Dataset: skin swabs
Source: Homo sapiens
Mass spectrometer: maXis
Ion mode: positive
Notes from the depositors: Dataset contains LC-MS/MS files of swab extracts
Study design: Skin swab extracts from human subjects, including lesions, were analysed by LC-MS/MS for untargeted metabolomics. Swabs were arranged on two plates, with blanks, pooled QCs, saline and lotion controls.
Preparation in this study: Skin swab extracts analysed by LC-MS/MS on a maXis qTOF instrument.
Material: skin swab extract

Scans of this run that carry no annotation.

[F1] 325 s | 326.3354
[324.221,12];
[323.847,6];
[323.372,10];
[309.253,28];
[308.219,19];
[289.881,21];
[288.070,30];
[267.242,18];
[237.198,7];
[237.097,14];
[227.970,20];
[227.216,32];
[226.217,100];
[207.081,25];
[142.938,38];
[128.070,82];
[127.087,73];
[111.043,33]

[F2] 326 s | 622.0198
[622.026,100];
[620.400,4];
[620.363,4];
[619.413,13];
[618.422,5];
[605.416,3];
[559.012,2];
[558.016,5];
[541.031,3];
[540.013,9];
[510.402,3];
[481.274,3];
[477.992,4];
[448.298,4];
[413.979,3];
[356.175,3];
[338.889,4];
[333.951,3];
[331.954,3];
[325.139,12];
[311.948,2];
[309.953,3];
[290.935,4];
[287.200,4];
[274.930,3];
[255.200,3];
[251.178,3];
[250.981,3];
[246.921,4];
[223.155,3];
[206.144,3];
[191.957,4];
[186.965,3];
[133.082,6];
[127.148,3];
[87.047,4]

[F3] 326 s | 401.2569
[399.287,19];
[381.327,23];
[366.143,20];
[362.148,17];
[359.211,35];
[342.018,14];
[341.208,20];
[340.837,21];
[337.138,44];
[336.155,15];
[319.136,27];
[305.279,14];
[303.149,19];
[292.234,19];
[275.101,29];
[270.243,58];
[269.171,13];
[268.186,21];
[256.229,17];
[244.083,16];
[228.203,32];
[227.188,23];
[226.219,33];
[220.097,10];
[219.102,100];
[213.969,17];
[213.006,16];
[201.086,15];
[175.048,26];
[167.030,22];
[157.094,14];
[136.923,17];
[128.095,19];
[115.960,16];
[97.080,19];
[97.060,28]

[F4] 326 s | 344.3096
[342.336,55];
[342.267,17];
[328.235,9];
[328.204,14];
[327.255,10];
[327.155,10];
[326.133,11];
[325.246,8];
[325.215,14];
[317.201,13];
[308.290,13];
[307.281,14];
[307.223,13];
[305.260,15];
[301.175,10];
[285.195,17];
[278.285,16];
[272.331,18];
[267.276,3];
[241.232,15];
[233.073,12];
[229.121,11];
[227.937,2];
[227.221,10];
[226.218,100];
[167.085,8];
[127.113,10];
[120.963,16]

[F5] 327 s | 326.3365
[326.341,100];
[324.319,5];
[324.301,3];
[311.238,4];
[299.266,4];
[286.279,3];
[270.237,4];
[268.817,4];
[267.262,3];
[248.254,5];
[236.220,4];
[227.238,4];
[226.739,1];
[226.212,44];
[202.974,3];
[187.122,3];
[153.821,2];
[146.094,3];
[145.099,5];
[142.938,3];
[129.069,4];
[128.090,4];
[128.070,14];
[127.084,2];
[98.981,5]

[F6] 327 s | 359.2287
[359.223,100];
[357.206,17];
[343.270,5];
[342.203,12];
[341.211,32];
[337.194,8];
[327.378,8];
[323.231,4];
[323.162,8];
[319.220,2];
[317.173,6];
[313.086,9];
[312.194,3];
[301.301,12];
[299.038,9];
[289.113,7];
[285.174,6];
[243.049,3];
[243.016,3];
[238.186,8];
[195.172,4];
[153.130,9];
[148.082,9];
[136.917,7];
[132.047,5];
[111.123,6];
[109.070,7]

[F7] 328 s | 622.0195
[622.026,100];
[620.443,7];
[620.385,6];
[620.345,5];
[619.409,6];
[619.379,8];
[602.398,5];
[565.029,4];
[558.011,4];
[540.014,5];
[535.358,7];
[519.305,5];
[477.989,10];
[421.224,4];
[393.980,10];
[385.092,4];
[355.147,4];
[341.197,6];
[338.096,4];
[337.098,8];
[331.949,7];
[325.140,15];
[310.940,5];
[293.190,4];
[269.933,7];
[265.914,5];
[255.200,4];
[255.006,5];
[247.928,4];
[246.922,5];
[232.923,5];
[222.951,4];
[206.141,4];
[193.051,4];
[167.936,4];
[89.057,6]

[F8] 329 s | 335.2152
[335.214,99];
[333.203,31];
[317.208,82];
[298.134,49];
[294.234,48];
[290.227,64];
[289.209,76];
[273.230,42];
[271.203,29];
[254.212,61];
[253.204,40];
[244.216,41];
[235.093,50];
[233.045,56];
[232.142,30];
[220.139,59];
[202.172,35];
[173.128,61];
[149.059,100]

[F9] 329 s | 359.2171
[357.203,35];
[357.160,14];
[356.040,13];
[351.176,22];
[341.213,22];
[227.248,14];
[226.213,20];
[167.085,21];
[149.062,100];
[105.033,19]

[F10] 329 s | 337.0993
[337.101,100];
[335.219,48];
[327.216,21];
[325.141,13];
[319.182,4];
[318.353,15];
[318.218,19];
[313.205,8];
[301.209,18];
[297.856,20];
[293.182,12];
[290.224,40];
[289.222,27];
[275.160,21];
[274.224,15];
[273.223,9];
[253.192,7];
[243.263,5];
[243.210,14];
[219.182,21];
[211.148,22];
[210.235,20];
[197.140,18];
[188.958,18];
[175.103,6];
[173.127,18];
[167.111,20];
[160.990,14];
[124.109,15];
[101.065,25]

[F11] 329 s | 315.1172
[313.180,22];
[304.288,5];
[290.846,35];
[271.202,63];
[256.234,19];
[254.289,35];
[251.181,25];
[225.162,33];
[225.082,11];
[209.194,17];
[198.140,47];
[186.987,22];
[186.034,14];
[171.938,33];
[171.076,34];
[169.094,44];
[152.067,41];
[149.060,67];
[107.085,30];
[88.077,100];
[85.029,38]

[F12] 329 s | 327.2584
[299.270,8];
[227.219,13];
[226.216,100];
[128.072,3]

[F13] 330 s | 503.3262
[501.347,13];
[501.284,20];
[499.334,19];
[482.347,13];
[458.334,37];
[457.330,100];
[457.278,13];
[439.325,26];
[421.312,33];
[413.111,12];
[411.322,52];
[407.107,14];
[393.339,20];
[351.313,13];
[327.185,16];
[322.243,16];
[305.103,12];
[297.252,12];
[237.153,13];
[235.171,15];
[228.218,16];
[228.120,23];
[224.152,18];
[217.151,12];
[195.007,44];
[193.158,12];
[191.134,15];
[189.162,12];
[188.126,15];
[173.123,14];
[167.103,11];
[164.150,16];
[163.144,21];
[147.117,13];
[110.037,18];
[103.040,11]

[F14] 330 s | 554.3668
[552.622,8];
[552.349,7];
[551.638,18];
[551.388,15];
[519.169,8];
[519.020,10];
[515.075,7];
[509.418,8];
[449.801,8];
[445.262,12];
[433.195,8];
[431.331,10];
[428.306,12];
[358.024,7];
[351.194,8];
[350.249,38];
[350.197,9];
[349.243,100];
[348.310,11];
[329.209,8];
[301.218,8];
[292.196,11];
[286.076,9];
[266.990,18];
[260.156,8];
[257.135,9];
[230.772,11];
[230.127,10];
[229.125,11];
[228.146,10];
[228.120,63];
[219.113,9];
[182.131,17];
[175.144,13];
[170.954,10];
[89.059,15]

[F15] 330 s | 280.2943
[278.187,44];
[273.171,27];
[263.236,100];
[261.975,10];
[261.191,53];
[189.074,60];
[180.913,51];
[170.132,59];
[165.129,43];
[144.941,14]

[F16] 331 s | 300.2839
[298.311,3];
[291.693,5];
[283.280,4];
[282.280,100];
[281.244,4];
[271.270,4];
[267.203,4];
[266.218,6];
[264.268,4];
[263.272,6];
[253.279,5];
[252.260,3];
[227.179,9];
[218.142,4];
[214.173,3];
[213.089,3];
[212.107,7];
[211.208,4];
[193.127,3];
[175.135,6];
[150.102,4];
[145.102,2];
[141.060,4];
[104.071,6];
[99.096,4]

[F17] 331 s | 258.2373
[241.236,26];
[240.234,100];
[236.147,5];
[221.088,11];
[215.119,16];
[151.119,11];
[134.050,4];
[76.077,40]

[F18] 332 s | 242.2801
[242.281,100];
[223.169,23];
[205.197,18];
[130.965,17]

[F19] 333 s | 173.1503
[148.950,100];
[132.001,38];
[103.078,66];
[76.065,82]

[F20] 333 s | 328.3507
[328.355,100];
[326.344,44];
[326.013,4];
[311.232,4];
[305.041,4];
[299.275,2];
[293.207,4];
[289.073,4];
[286.848,3];
[237.172,4];
[229.118,6];
[226.218,11];
[169.192,3];
[145.099,5];
[137.119,4];
[109.113,6]

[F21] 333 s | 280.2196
[244.213,43];
[240.282,14];
[224.076,47];
[212.233,82];
[188.156,94];
[133.987,20];
[109.083,100];
[98.097,67];
[95.082,67]

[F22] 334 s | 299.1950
[294.069,3];
[281.186,13];
[271.209,2];
[255.205,2];
[254.200,21];
[253.240,2];
[253.194,100];
[239.142,3];
[233.229,2];
[226.155,3];
[221.135,3];
[212.147,5];
[211.147,26];
[209.130,4];
[198.136,5];
[197.132,22];
[195.122,4];
[185.131,6];
[184.120,2];
[183.124,5];
[181.099,4];
[174.138,3];
[173.129,6];
[171.119,3];
[160.122,2];
[159.118,12];
[155.140,2];
[155.085,15];
[133.103,4];
[117.067,3];
[115.076,6];
[111.115,2];
[109.066,2]

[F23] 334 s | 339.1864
[337.201,10];
[330.845,14];
[323.074,3];
[322.256,12];
[322.181,25];
[322.101,3];
[321.263,24];
[321.181,100];
[320.254,7];
[307.935,8];
[303.254,13];
[294.248,12];
[294.184,4];
[280.223,18];
[273.218,10];
[262.107,7];
[256.210,3];
[225.137,15];
[183.020,7]

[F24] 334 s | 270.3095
[268.314,40];
[254.196,57];
[252.203,81];
[246.906,49];
[159.109,87];
[158.180,100];
[107.081,27]

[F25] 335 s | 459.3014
[459.306,41];
[457.269,43];
[457.228,25];
[457.135,31];
[442.305,41];
[441.296,62];
[437.252,41];
[435.194,39];
[427.964,50];
[423.289,41];
[418.156,43];
[417.144,50];
[410.266,100];
[408.741,26];
[399.223,38];
[399.175,45];
[399.137,53];
[396.210,32];
[395.979,55];
[366.288,32];
[361.297,40];
[356.808,23];
[355.102,31];
[352.113,39];
[343.294,29];
[339.100,23];
[311.125,47];
[309.113,44];
[299.216,27];
[299.167,40];
[281.130,47];
[275.086,65];
[249.172,41];
[189.038,57];
[188.142,49];
[89.062,94]

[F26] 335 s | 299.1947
[297.346,4];
[297.217,5];
[297.191,6];
[283.055,5];
[281.187,7];
[281.054,3];
[271.031,6];
[263.228,4];
[263.191,9];
[257.260,4];
[255.219,8];
[255.190,4];
[254.196,27];
[253.246,5];
[253.194,100];
[253.160,4];
[245.142,3];
[240.144,4];
[239.236,8];
[239.151,4];
[214.070,4];
[211.148,22];
[205.197,3];
[197.130,5];
[183.118,3];
[182.109,7];
[175.138,3];
[167.185,5];
[159.116,8];
[155.140,3];
[155.084,5];
[133.100,4];
[129.069,3];
[104.070,5];
[99.093,5];
[90.065,5]

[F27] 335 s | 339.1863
[339.191,100];
[337.281,9];
[337.223,10];
[337.168,7];
[323.301,11];
[323.149,18];
[322.262,44];
[322.179,8];
[322.133,3];
[321.911,4];
[321.277,30];
[321.231,16];
[321.178,62];
[321.081,11];
[319.240,11];
[303.236,28];
[302.221,8];
[249.176,10];
[231.115,16];
[217.192,11];
[213.161,15];
[195.125,12];
[166.095,13];
[165.167,16];
[142.936,18]

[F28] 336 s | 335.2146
[333.310,24];
[333.204,18];
[318.209,47];
[317.205,100];
[302.062,19];
[300.204,18];
[299.204,28];
[290.220,45];
[273.224,26];
[272.212,59];
[271.207,54];
[261.160,24];
[260.176,43];
[259.168,69];
[254.197,25];
[253.196,63];
[246.163,27];
[244.092,18];
[243.166,23];
[243.136,39];
[233.114,20];
[229.222,17];
[217.156,28];
[213.165,78];
[205.120,44];
[203.144,31];
[201.164,98];
[193.116,18];
[188.112,16];
[186.136,19];
[167.105,65];
[159.117,46];
[153.092,25];
[145.097,16];
[143.086,26];
[107.095,30]

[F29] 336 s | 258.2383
[256.300,63];
[242.204,91];
[240.266,100];
[239.185,29];
[201.861,25];
[189.168,40]

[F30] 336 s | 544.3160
[542.454,15];
[542.427,14];
[524.324,10];
[521.501,12];
[516.278,13];
[487.102,10];
[473.356,12];
[473.084,11];
[470.285,13];
[433.249,13];
[427.257,15];
[418.351,9];
[404.229,10];
[396.349,11];
[369.189,10];
[356.227,15];
[347.161,17];
[339.247,22];
[339.206,20];
[337.243,13];
[327.221,15];
[321.179,11];
[298.232,13];
[272.904,13];
[258.281,28];
[256.177,16];
[242.992,11];
[238.974,11];
[228.116,100];
[219.170,11];
[208.099,12];
[191.133,14];
[171.134,12];
[140.073,13];
[111.043,13];
[89.059,27]

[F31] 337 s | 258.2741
[258.278,100];
[256.299,6];
[240.268,2]

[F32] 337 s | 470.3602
[468.392,13];
[468.315,10];
[463.839,23];
[453.342,100];
[451.328,9];
[446.175,10];
[435.353,11];
[435.155,14];
[432.337,9];
[422.280,13];
[404.024,19];
[393.337,11];
[389.138,14];
[367.748,13];
[356.149,11];
[349.197,13];
[342.186,11];
[327.266,14];
[305.150,10];
[296.034,11];
[295.681,13];
[284.156,15];
[235.157,12];
[231.102,13];
[228.118,9];
[227.129,13];
[217.176,13];
[215.203,13];
[212.196,14];
[212.162,12];
[180.033,17];
[176.911,9];
[143.075,15];
[135.104,15];
[133.084,54];
[109.064,11]

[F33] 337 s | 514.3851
[512.426,9];
[511.392,7];
[511.355,7];
[507.852,18];
[499.356,8];
[498.370,19];
[497.364,76];
[495.138,9];
[488.265,7];
[477.014,14];
[475.283,7];
[455.271,10];
[433.153,9];
[398.319,7];
[395.950,9];
[371.224,8];
[352.235,10];
[346.237,7];
[344.125,11];
[309.176,9];
[300.053,10];
[286.137,7];
[265.165,9];
[259.286,26];
[258.280,100];
[245.124,9];
[240.241,13];
[235.167,8];
[228.118,13];
[216.200,11];
[190.007,10];
[179.129,14];
[133.085,27];
[127.144,10];
[97.098,10];
[89.060,12]

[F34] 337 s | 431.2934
[431.296,98];
[429.300,27];
[414.306,11];
[413.302,28];
[396.268,9];
[395.270,12];
[384.297,9];
[377.337,10];
[374.143,10];
[367.147,8];
[355.202,12];
[341.200,7];
[340.233,7];
[329.250,9];
[317.135,14];
[307.106,7];
[305.155,8];
[270.248,7];
[263.186,14];
[261.182,7];
[256.193,11];
[250.218,10];
[243.166,13];
[235.168,13];
[228.123,100];
[225.154,9];
[221.149,12];
[211.146,10];
[196.132,11];
[189.155,11];
[181.131,11];
[167.158,17];
[163.143,12];
[160.977,10];
[159.113,11];
[139.113,9]

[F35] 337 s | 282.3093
[282.313,100];
[280.298,12];
[253.257,2];
[245.239,4];
[239.199,4];
[187.147,5];
[163.148,3];
[155.176,4];
[153.088,4];
[151.912,3];
[147.120,5];
[139.146,4];
[122.103,4];
[98.987,3]

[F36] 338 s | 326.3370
[326.341,100];
[296.185,4];
[291.173,3];
[289.104,2];
[275.161,4];
[265.155,4];
[232.057,2];
[206.101,3];
[105.073,2]

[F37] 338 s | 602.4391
[602.443,100];
[600.903,26];
[587.407,38];
[586.423,32];
[585.438,20];
[585.404,32];
[583.849,20];
[572.378,27];
[561.338,24];
[549.138,28];
[519.311,20];
[462.052,33];
[459.143,21];
[404.068,25];
[399.173,53];
[393.147,25];
[369.252,21];
[355.108,30];
[353.215,31];
[339.152,21];
[329.145,39];
[313.188,29];
[304.281,32];
[287.078,29];
[285.065,24];
[283.173,44];
[262.000,22];
[256.294,34];
[223.142,32];
[206.177,34];
[202.058,23];
[178.116,26];
[165.085,19];
[133.087,30];
[110.029,22];
[87.048,35]

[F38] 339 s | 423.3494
[421.252,17];
[421.221,9];
[405.287,8];
[399.144,10];
[381.983,10];
[360.211,15];
[359.217,5];
[346.295,14];
[341.259,5];
[321.285,10];
[320.295,100];
[315.236,15];
[309.923,16];
[304.291,4];
[279.193,9];
[234.105,14];
[207.104,8];
[177.030,10];
[167.108,18];
[97.066,13];
[95.083,14]

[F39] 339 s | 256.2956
[256.298,100];
[240.288,1];
[240.254,1];
[239.173,1];
[228.158,1];
[222.155,1];
[186.134,1];
[141.124,1];
[133.048,1];
[115.109,1];
[103.076,1]

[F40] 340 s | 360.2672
[342.267,4];
[301.247,3];
[255.215,2];
[230.212,7];
[213.183,3];
[207.140,2];
[206.137,16];
[189.221,2];
[189.129,11];
[188.126,100];
[187.997,3];
[170.121,3];
[140.109,2];
[124.079,2];
[102.053,2];
[89.064,3]
